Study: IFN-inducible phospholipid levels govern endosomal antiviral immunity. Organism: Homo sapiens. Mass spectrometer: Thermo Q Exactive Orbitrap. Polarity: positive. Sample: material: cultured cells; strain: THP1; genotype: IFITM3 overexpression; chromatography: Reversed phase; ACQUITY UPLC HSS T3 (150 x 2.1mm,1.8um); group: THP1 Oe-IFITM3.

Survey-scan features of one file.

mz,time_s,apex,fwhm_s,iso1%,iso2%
205.111,163,2.6e4,210,-,-
445.234,165,3.2e5,4,26,5
387.180,165,1.3e5,4,25,-
425.136,165,4.1e4,4,-,-
404.207,165,3.9e4,4,-,-
409.163,165,3.5e4,4,-,-
443.233,166,1.9e4,4,-,-
222.013,166,1.1e4,115,-,-
200.997,167,1.2e5,302,-,-
222.055,167,2.2e4,134,-,-
260.081,167,1.5e4,236,-,-
156.033,167,1.5e4,444,-,-
273.254,168,1.1e4,4,-,-
176.983,169,3.4e4,231,-,-
157.975,169,2.3e4,246,-,-
141.989,169,9.4e3,218,-,-
241.018,171,9.9e3,93,-,-
255.207,171,9.4e3,172,-,-
270.206,171,8.9e3,220,-,-
225.149,172,2.5e4,5,-,-
184.057,172,2.2e4,126,-,-
204.114,174,1.7e4,212,-,-
177.044,174,1.6e4,243,-,-
201.002,174,3.5e4,278,-,-
200.004,174,2.2e4,214,-,-
278.932,174,1.0e4,148,-,-
139.087,174,9.5e3,229,-,-
158.154,176,1.2e5,7,11,-
241.044,176,1.3e4,104,-,-
403.175,177,1.5e4,4,-,-
283.118,177,1.4e4,4,-,-
155.149,177,1.2e4,44,-,-
285.226,177,1.0e4,162,-,-
463.364,181,4.2e4,4,-,-
477.380,181,4.0e4,4,-,-
393.286,181,1.7e4,4,-,-
353.222,183,2.1e4,4,-,-
140.038,183,1.5e4,306,-,-
132.133,183,1.3e4,22,-,-
199.001,183,3.0e5,322,-,-
158.165,183,4.4e4,60,-,-
260.168,183,2.7e4,4,-,-
401.341,183,1.7e4,6,-,-
175.001,183,9.3e3,203,-,-
172.170,190,8.0e4,4,11,-
251.201,191,1.8e4,466,-,-
256.961,192,1.0e4,98,-,-
246.243,194,2.1e4,8,-,-
471.307,196,1.5e4,4,-,-
132.133,198,1.4e4,32,-,-
149.060,198,1.2e4,9,-,-
216.091,198,9.0e3,15,-,-
132.134,203,1.1e4,5,-,-
237.990,203,1.0e4,101,-,-
141.133,205,1.2e4,136,-,-
415.212,207,1.1e5,4,25,-
432.238,207,4.6e4,4,-,-
453.168,207,2.5e4,4,-,-
437.194,207,2.2e4,4,-,-
502.317,207,1.8e4,4,-,-
599.391,207,1.8e4,9,-,-
300.913,207,9.6e3,148,-,-
181.065,209,3.7e4,302,-,-
367.238,212,4.9e4,4,24,-
344.280,214,4.1e4,5,-,-
141.133,216,1.2e4,42,-,-
132.134,218,9.8e3,9,-,-
276.269,218,2.5e4,7,-,-
200.059,220,3.1e5,512,-,-
292.227,220,9.4e4,5,22,-
132.133,220,1.5e4,46,-,-
298.238,220,1.1e4,91,-,-
426.343,220,9.8e3,15,-,-
272.258,221,8.8e4,5,17,-
179.035,221,2.2e4,79,-,-
181.033,222,1.1e4,58,-,-
280.954,222,1.0e4,92,-,-
240.232,224,1.3e5,5,20,-
401.349,224,4.1e4,5,-,-
365.278,224,2.8e4,4,-,-
381.251,224,1.6e4,4,-,-
409.103,225,1.4e4,4,-,-
211.194,225,1.3e4,26,-,-
426.336,227,3.2e5,4,-,-
469.404,227,2.6e5,4,22,-
471.383,227,1.4e5,4,-,-
485.398,227,1.0e5,4,-,-
599.264,227,6.9e4,4,-,-
327.100,227,5.3e4,4,-,-
442.331,227,5.0e4,4,-,-
406.133,227,2.3e4,4,-,-
351.119,227,2.3e4,4,-,-
225.209,227,2.2e4,18,-,-
406.193,227,2.1e4,4,-,-
387.163,227,1.9e4,4,-,-
155.148,227,1.9e4,91,-,-
302.196,227,1.7e4,7,-,-
446.162,227,1.7e4,4,-,-
450.273,227,1.6e4,4,-,-
447.110,227,1.4e4,4,-,-
393.129,227,1.2e4,4,-,-
431.192,227,1.1e4,4,-,-
405.135,227,1.0e4,4,-,-
354.285,227,2.4e5,201,18,-
395.312,227,2.4e4,16,-,-
424.363,227,1.1e4,7,-,-
433.332,227,9.5e3,4,-,-
432.281,229,1.3e4,418,-,-
256.961,230,9.1e3,62,-,-
578.904,231,9.5e3,4,-,-
359.327,233,2.9e4,5,-,-
445.246,234,8.7e4,5,21,-
387.193,234,6.7e4,4,21,-
474.299,234,1.2e4,4,-,-
262.907,235,1.7e4,64,-,-
284.996,235,1.0e4,90,-,-
343.132,236,9.2e3,6,-,-
241.043,236,9.8e3,57,-,-
240.232,244,2.4e5,6,15,-
418.400,244,2.0e4,5,-,-
404.385,244,9.6e3,4,-,-
174.104,244,9.5e3,5,-,-
188.165,245,3.8e4,362,-,-
179.035,245,2.3e4,230,-,-
602.448,245,1.3e4,31,-,-
284.889,245,8.9e3,55,-,-
132.133,247,1.6e4,27,-,-
370.296,249,2.2e4,5,-,-
290.269,249,3.9e4,49,19,-
500.262,249,1.1e4,8,-,-
155.148,251,1.8e4,36,-,-
558.422,251,1.5e4,40,-,-
355.153,251,1.5e4,7,-,-
204.053,252,1.0e4,274,-,-
171.113,252,8.9e3,252,-,-
309.206,253,1.6e4,4,-,-
300.913,253,9.2e3,53,-,-
164.930,254,6.0e4,186,-,-
514.395,254,2.0e4,46,-,-
141.134,254,9.2e3,13,-,-
291.243,255,1.2e4,55,-,-
188.143,255,9.2e3,256,-,-
279.232,256,2.7e4,7,-,-
297.243,256,2.5e4,9,-,-
281.248,256,1.3e4,365,-,-
470.369,258,2.3e4,44,-,-
181.033,258,1.0e4,206,-,-
278.931,258,8.9e3,49,-,-
155.149,260,1.7e4,26,-,-
132.134,260,1.7e4,81,-,-
406.353,260,1.5e4,4,-,-
500.262,260,1.6e4,4,-,-
355.215,262,3.7e4,2,-,-
275.258,262,3.4e4,5,-,-
426.343,263,2.1e4,39,-,-
143.146,264,9.0e3,117,-,-
270.316,265,2.6e4,9,-,-
336.311,267,6.1e4,4,-,-
319.284,267,6.1e4,4,20,-
416.268,267,5.6e4,4,-,-
362.327,267,2.9e4,6,-,-
223.064,267,2.0e4,4,-,-
401.207,267,1.1e4,7,-,-
512.416,267,3.6e4,4,-,-
357.147,267,3.5e4,11,22,-
556.442,267,2.3e4,4,-,-
382.317,267,2.1e4,45,-,-
163.075,267,2.0e4,39,-,-
343.154,267,1.2e4,26,-,-
460.294,269,7.0e4,5,-,-
424.363,269,4.6e4,4,-,-
468.390,269,4.1e4,4,-,-
380.337,269,3.9e4,4,-,-
363.311,269,2.8e4,4,-,-
548.346,269,2.2e4,4,-,-
504.320,269,5.8e4,4,-,-
318.301,271,4.2e4,6,-,-
265.216,271,1.1e4,365,-,-
285.290,273,2.0e4,15,-,-
174.149,273,1.1e4,387,-,-
526.278,273,1.7e4,5,-,-
219.175,274,1.1e4,4,-,-
274.274,276,1.3e5,42,18,-
288.254,276,2.4e4,18,-,-
660.489,276,1.6e4,9,-,-
241.123,276,1.4e4,352,-,-
752.516,277,2.2e4,4,-,-
495.427,277,9.6e3,15,-,-
440.268,278,2.1e4,4,-,-
634.426,278,9.9e3,9,-,-
616.463,280,2.5e4,5,-,-
708.490,280,2.4e4,4,-,-
235.170,280,1.4e4,8,-,-
612.414,280,1.0e4,11,-,-
127.128,280,9.1e3,64,-,-
526.278,282,1.1e4,4,-,-
664.463,284,3.4e4,6,35,-
590.399,284,1.2e4,18,74,-
572.437,284,3.0e4,4,-,-
372.311,286,8.3e4,5,22,-
